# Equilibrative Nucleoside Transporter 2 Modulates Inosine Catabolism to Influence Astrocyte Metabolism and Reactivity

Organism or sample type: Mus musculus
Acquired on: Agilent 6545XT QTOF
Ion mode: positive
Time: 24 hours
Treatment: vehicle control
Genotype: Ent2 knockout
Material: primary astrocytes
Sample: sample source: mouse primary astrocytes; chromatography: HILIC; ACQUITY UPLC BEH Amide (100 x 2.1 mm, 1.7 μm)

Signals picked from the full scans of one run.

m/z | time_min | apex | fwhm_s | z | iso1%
726.220 | 7.20 | 1.0e3 | 3 | - | -
726.651 | 7.20 | 6.4e2 | 4 | - | -
847.257 | 7.20 | 5.3e2 | 3 | 3 | 89
847.090 | 7.20 | 3.8e2 | 4 | 3 | 189
1016.505 | 7.20 | 2.9e2 | 2 | - | -
726.508 | 7.21 | 7.6e2 | 3 | - | -
109.064 | 7.21 | 4.0e2 | 16 | - | -
790.063 | 7.21 | 4.0e2 | 9 | - | -
299.190 | 7.22 | 5.4e2 | 12 | - | -
139.051 | 7.22 | 4.3e2 | 83 | - | -
90.111 | 7.22 | 3.0e2 | 3 | - | -
239.113 | 7.22 | 5.9e2 | 13 | - | -
158.118 | 7.23 | 4.1e2 | 7 | - | -
152.070 | 7.23 | 3.8e2 | 9 | - | -
128.070 | 7.23 | 2.8e2 | 4 | - | -
105.954 | 7.24 | 2.9e2 | 5 | - | -
128.126 | 7.25 | 2.7e2 | 5 | - | -
123.055 | 7.26 | 3.2e2 | 9 | - | -
183.101 | 7.27 | 2.9e2 | 7 | - | -
180.998 | 7.28 | 3.1e2 | 6 | - | -
155.069 | 7.29 | 3.3e2 | 14 | - | -
109.076 | 7.31 | 4.1e2 | 82 | - | -
125.071 | 7.32 | 3.6e2 | 12 | - | -
119.087 | 7.33 | 3.2e2 | 7 | - | -
153.091 | 7.35 | 3.2e2 | 3 | - | -
111.080 | 7.36 | 5.9e2 | 2 | - | -
156.148 | 7.36 | 3.6e2 | 17 | - | -
79.054 | 7.36 | 2.8e2 | 6 | - | -
105.954 | 7.37 | 3.8e2 | 10 | - | -
251.981 | 7.37 | 2.8e2 | 7 | - | -
172.181 | 7.38 | 2.7e2 | 4 | - | -
139.075 | 7.41 | 3.7e2 | 9 | - | -
232.164 | 7.41 | 3.1e2 | 4 | - | -
359.124 | 7.41 | 2.8e2 | 9 | - | -
107.086 | 7.42 | 2.7e2 | 2 | - | -
544.245 | 7.42 | 2.7e2 | 4 | - | -
706.225 | 7.44 | 8.3e2 | 4 | - | -
617.949 | 7.44 | 7.7e2 | 4 | - | -
153.138 | 7.44 | 2.6e2 | 3 | - | -
823.594 | 7.45 | 5.7e2 | 4 | - | -
705.940 | 7.45 | 5.0e2 | 3 | - | -
823.428 | 7.45 | 4.7e2 | 3 | - | -
55.054 | 7.45 | 4.7e2 | 10 | - | -
99.099 | 7.45 | 3.6e2 | 11 | - | -
128.070 | 7.45 | 3.4e2 | 14 | - | -
706.082 | 7.46 | 7.1e2 | 4 | - | -
617.826 | 7.46 | 5.0e2 | 4 | 2 | 87
988.313 | 7.46 | 4.7e2 | 2 | - | -
988.110 | 7.46 | 4.3e2 | 2 | - | -
165.054 | 7.46 | 3.2e2 | 4 | - | -
216.226 | 7.47 | 1.2e3 | 64 | - | -
618.075 | 7.47 | 7.3e2 | 4 | - | -
706.368 | 7.47 | 5.2e2 | 3 | - | -
618.199 | 7.47 | 4.7e2 | 3 | - | -
180.904 | 7.48 | 3.3e2 | 7 | - | -
299.207 | 7.49 | 4.1e2 | 6 | - | -
172.181 | 7.49 | 2.5e2 | 4 | - | -
195.138 | 7.49 | 2.4e2 | 3 | - | -
124.076 | 7.51 | 3.4e2 | 5 | - | -
153.138 | 7.52 | 4.3e2 | 4 | - | -
250.987 | 7.53 | 3.7e2 | 20 | - | -
84.045 | 7.53 | 3.6e2 | 5 | - | -
437.097 | 7.53 | 3.2e2 | 17 | - | -
212.095 | 7.54 | 4.8e2 | 24 | - | -
122.096 | 7.54 | 3.3e2 | 7 | - | -
122.081 | 7.55 | 1.4e3 | 37 | - | -
218.185 | 7.56 | 3.8e2 | 31 | - | -
58.065 | 7.57 | 9.3e2 | 86 | - | -
137.097 | 7.57 | 3.2e2 | 12 | - | -
142.142 | 7.57 | 2.9e2 | 4 | - | -
153.091 | 7.58 | 3.5e2 | 10 | - | -
109.064 | 7.58 | 3.4e2 | 5 | - | -
79.054 | 7.59 | 3.1e2 | 7 | - | -
624.193 | 7.60 | 1.3e3 | 5 | - | -
621.945 | 7.60 | 1.1e3 | 4 | - | -
712.788 | 7.60 | 1.1e3 | 4 | 1 | 58
715.785 | 7.60 | 9.7e2 | 4 | - | -
735.784 | 7.60 | 8.3e2 | 4 | - | -
715.930 | 7.60 | 7.6e2 | 4 | - | -
624.443 | 7.60 | 7.6e2 | 3 | - | -
1013.297 | 7.60 | 6.0e2 | 3 | - | -
1013.496 | 7.60 | 5.7e2 | 3 | - | -
725.074 | 7.60 | 5.5e2 | 3 | - | -
844.915 | 7.60 | 5.0e2 | 3 | 3 | 142
1029.492 | 7.60 | 4.6e2 | 2 | - | -
1026.291 | 7.60 | 4.5e2 | 2 | - | -
739.642 | 7.60 | 4.5e2 | 2 | - | -
852.256 | 7.60 | 3.8e2 | 2 | 2 | 89
871.575 | 7.60 | 3.6e2 | 3 | - | -
854.247 | 7.60 | 3.4e2 | 3 | - | -
1022.701 | 7.60 | 3.2e2 | 2 | - | -
721.360 | 7.61 | 1.4e3 | 4 | - | -
1029.893 | 7.61 | 1.3e3 | 3 | 1 | 24
834.246 | 7.61 | 1.3e3 | 4 | 3 | 173
720.931 | 7.61 | 1.3e3 | 4 | - | -
735.929 | 7.61 | 1.3e3 | 4 | - | -
1005.694 | 7.61 | 1.2e3 | 4 | - | -
715.213 | 7.61 | 1.2e3 | 4 | 1 | 72
858.246 | 7.61 | 1.2e3 | 4 | 3 | 143
840.918 | 7.61 | 1.2e3 | 3 | 3 | 123
1030.094 | 7.61 | 1.2e3 | 4 | - | -
831.417 | 7.61 | 1.2e3 | 4 | - | -
736.071 | 7.61 | 9.9e2 | 4 | - | -
713.647 | 7.61 | 9.9e2 | 4 | - | -
724.932 | 7.61 | 9.8e2 | 4 | - | -
1030.294 | 7.61 | 9.7e2 | 4 | - | -
736.214 | 7.61 | 9.4e2 | 4 | - | -
724.789 | 7.61 | 8.8e2 | 4 | - | -
1241.124 | 7.61 | 8.6e2 | 3 | - | -
1000.694 | 7.61 | 8.5e2 | 4 | - | -
1005.292 | 7.61 | 8.5e2 | 4 | 1 | 58
1029.693 | 7.61 | 8.4e2 | 3 | 1 | 63
835.083 | 7.61 | 8.4e2 | 3 | 3 | 90
858.081 | 7.61 | 8.0e2 | 3 | 3 | 214
1014.297 | 7.61 | 7.9e2 | 3 | - | -
1247.120 | 7.61 | 7.6e2 | 3 | - | -
1014.097 | 7.61 | 7.5e2 | 4 | - | -
1009.096 | 7.61 | 7.3e2 | 3 | - | -
1009.298 | 7.61 | 7.2e2 | 3 | 1 | 47
862.583 | 7.61 | 7.0e2 | 3 | 2 | 92
1034.893 | 7.61 | 6.4e2 | 3 | - | -
1035.093 | 7.61 | 6.0e2 | 4 | - | -
730.937 | 7.61 | 6.0e2 | 3 | - | -
1009.695 | 7.61 | 5.9e2 | 3 | - | -
1009.499 | 7.61 | 5.8e2 | 2 | 1 | 63
837.914 | 7.61 | 5.6e2 | 3 | 3 | 147
730.793 | 7.61 | 5.4e2 | 3 | - | -
1247.622 | 7.61 | 5.4e2 | 3 | - | -
1246.870 | 7.61 | 5.3e2 | 2 | 2 | 155
875.742 | 7.61 | 5.2e2 | 2 | - | -
1035.294 | 7.61 | 4.9e2 | 3 | - | -
862.916 | 7.61 | 4.7e2 | 3 | - | -
720.785 | 7.61 | 4.7e2 | 2 | - | -
1026.491 | 7.61 | 4.7e2 | 2 | - | -
1013.096 | 7.61 | 4.6e2 | 3 | - | -
736.499 | 7.61 | 3.9e2 | 3 | - | -
1034.090 | 7.61 | 3.8e2 | 3 | - | -
876.077 | 7.61 | 3.5e2 | 2 | - | -
1022.502 | 7.61 | 3.3e2 | 2 | - | -
739.356 | 7.61 | 3.0e2 | 3 | - | -
1018.493 | 7.61 | 2.7e2 | 2 | - | -
834.748 | 7.62 | 1.4e3 | 4 | 1 | 38
1005.894 | 7.62 | 1.1e3 | 4 | - | -
1030.495 | 7.62 | 7.2e2 | 4 | - | -
716.072 | 7.62 | 6.6e2 | 5 | - | -
1014.498 | 7.62 | 6.5e2 | 3 | - | -
1006.094 | 7.62 | 6.1e2 | 3 | - | -
845.085 | 7.62 | 6.1e2 | 3 | 3 | 121
721.646 | 7.62 | 6.0e2 | 3 | - | -
1008.896 | 7.62 | 5.9e2 | 2 | 1 | 64
718.498 | 7.62 | 5.7e2 | 4 | - | -
834.077 | 7.62 | 5.4e2 | 3 | - | -
1013.899 | 7.62 | 5.1e2 | 4 | - | -
1034.694 | 7.62 | 5.0e2 | 3 | - | -
862.416 | 7.62 | 4.5e2 | 3 | 3 | 135
855.412 | 7.62 | 4.4e2 | 2 | - | -
1034.491 | 7.62 | 4.1e2 | 2 | - | -
855.578 | 7.62 | 4.0e2 | 2 | - | -
779.700 | 7.62 | 4.0e2 | 3 | - | -
871.747 | 7.62 | 3.7e2 | 2 | - | -
739.499 | 7.62 | 3.7e2 | 2 | - | -
747.068 | 7.62 | 3.6e2 | 4 | - | -
626.689 | 7.62 | 3.3e2 | 3 | - | -
869.917 | 7.62 | 3.3e2 | 3 | - | -
623.942 | 7.62 | 1.2e3 | 3 | - | -
724.646 | 7.62 | 6.9e2 | 3 | - | -
838.080 | 7.62 | 6.1e2 | 3 | 3 | 109
835.583 | 7.62 | 5.9e2 | 4 | - | -
1013.695 | 7.62 | 5.4e2 | 4 | 1 | 98
724.503 | 7.62 | 4.1e2 | 3 | - | -
1018.897 | 7.62 | 3.8e2 | 3 | - | -
724.359 | 7.62 | 3.7e2 | 4 | - | -
857.669 | 7.62 | 3.4e2 | 5 | - | -
1034.287 | 7.62 | 3.1e2 | 2 | - | -
857.766 | 7.62 | 2.4e2 | 3 | - | -
624.317 | 7.63 | 1.0e3 | 5 | - | -
716.358 | 7.63 | 6.7e2 | 4 | - | -
735.641 | 7.63 | 6.2e2 | 3 | - | -
623.816 | 7.63 | 4.4e2 | 3 | - | -
624.567 | 7.63 | 4.0e2 | 3 | - | -
747.210 | 7.63 | 3.7e2 | 4 | - | -
235.060 | 7.64 | 2.9e2 | 6 | - | -
779.706 | 7.65 | 3.8e2 | 2 | - | -
281.048 | 7.66 | 4.4e2 | 22 | - | -
91.054 | 7.66 | 3.2e2 | 2 | - | -
1071.467 | 7.66 | 3.2e2 | 4 | - | -
55.054 | 7.66 | 3.2e2 | 6 | - | -
359.124 | 7.67 | 3.9e2 | 34 | - | -
99.099 | 7.67 | 3.6e2 | 8 | - | -
119.087 | 7.67 | 2.7e2 | 4 | - | -
172.181 | 7.67 | 2.5e2 | 4 | - | -
132.076 | 7.68 | 3.6e2 | 10 | - | -
125.071 | 7.68 | 2.9e2 | 3 | - | -
130.159 | 7.70 | 3.9e2 | 9 | - | -
144.102 | 7.71 | 3.7e2 | 12 | - | -
712.364 | 7.72 | 8.2e2 | 4 | - | -
152.070 | 7.72 | 2.5e2 | 4 | - | -
153.091 | 7.72 | 3.7e2 | 28 | - | -
113.115 | 7.72 | 3.5e2 | 28 | - | -
482.270 | 7.73 | 1.1e3 | 10 | 1 | 26
